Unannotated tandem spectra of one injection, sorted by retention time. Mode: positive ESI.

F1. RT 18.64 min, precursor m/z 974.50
  546.3291: 33%
  548.3094: 32%
  904.2073: 29%
  953.3383: 33%
  954.5840: 38%
  962.1536: 46%
  962.6197: 100%
  963.4962: 35%
  963.6402: 39%
  971.5753: 25%

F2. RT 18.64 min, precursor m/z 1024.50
  546.3294: 48%
  547.3416: 41%
  548.3285: 46%
  1003.4877: 67%
  1006.6812: 100%
  1007.6788: 60%
  1009.4324: 45%
  1009.5715: 55%
  1015.7327: 60%
  1022.8971: 40%

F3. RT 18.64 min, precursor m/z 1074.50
  546.3277: 100%
  548.3316: 52%
  770.4942: 38%
  1055.5671: 40%
  1065.3193: 40%
  1066.5959: 38%
  1069.6104: 40%
  1070.7098: 54%
  1071.6195: 83%
  1072.3972: 36%

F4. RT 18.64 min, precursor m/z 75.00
  53.0005: 8%
  53.0399: 4%
  56.0517: 3%
  59.0486: 100%
  60.0456: 10%
  60.0802: 4%
  61.0271: 5%
  65.0362: 3%
  69.0437: 17%
  72.0465: 3%

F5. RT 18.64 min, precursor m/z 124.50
  58.0653: 62%
  59.0492: 26%
  59.0723: 17%
  65.0385: 17%
  73.0642: 13%
  77.0389: 17%
  91.0540: 13%
  118.0861: 100%
  121.0315: 21%
  122.0966: 14%

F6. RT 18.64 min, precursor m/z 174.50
  93.0654: 17%
  105.0303: 34%
  133.0615: 24%
  135.0421: 34%
  135.0978: 19%
  149.0202: 72%
  158.1528: 100%
  162.1116: 22%
  163.0365: 19%
  170.0937: 25%

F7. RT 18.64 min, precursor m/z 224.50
  93.0679: 23%
  149.0221: 100%
  159.0642: 32%
  177.1261: 23%
  205.1560: 98%
  207.1671: 28%
  214.0425: 27%
  217.1086: 25%
  220.1814: 36%
  221.1190: 25%

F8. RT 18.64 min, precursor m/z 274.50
  57.0711: 5%
  121.0277: 4%
  149.0243: 100%
  150.0283: 12%
  201.0482: 3%
  205.0868: 8%
  214.0444: 4%
  249.1872: 4%
  256.2999: 11%
  270.3187: 8%

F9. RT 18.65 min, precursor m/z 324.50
  147.0802: 23%
  163.0748: 73%
  214.0427: 79%
  215.0488: 100%
  216.0421: 45%
  217.0463: 35%
  250.0168: 41%
  252.0134: 28%
  278.0128: 22%
  304.2976: 33%

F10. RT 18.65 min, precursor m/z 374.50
  85.0266: 26%
  105.0316: 18%
  149.0224: 12%
  163.0750: 100%
  164.0783: 16%
  257.0713: 6%
  341.2659: 13%
  343.1555: 5%
  354.3402: 6%
  365.1331: 18%

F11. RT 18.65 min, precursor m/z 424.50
  85.0274: 18%
  165.0910: 8%
  279.2336: 5%
  341.2703: 8%
  400.3432: 100%
  401.3492: 48%
  402.3511: 13%
  408.2899: 10%
  410.3024: 14%
  413.2805: 6%

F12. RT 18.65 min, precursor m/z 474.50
  184.0750: 100%
  341.0199: 88%
  429.0883: 58%
  445.1242: 75%
  451.3235: 73%
  461.3050: 62%
  464.3124: 83%
  465.3466: 64%
  467.2770: 45%
  471.3344: 64%

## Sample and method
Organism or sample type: Homo sapiens
MS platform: TripleTOF 5600+
Study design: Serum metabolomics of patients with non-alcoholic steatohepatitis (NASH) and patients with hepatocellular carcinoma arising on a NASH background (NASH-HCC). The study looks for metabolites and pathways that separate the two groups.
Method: SWATH positive mode
Clinical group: NASH without carcinoma
Material: serum
Title: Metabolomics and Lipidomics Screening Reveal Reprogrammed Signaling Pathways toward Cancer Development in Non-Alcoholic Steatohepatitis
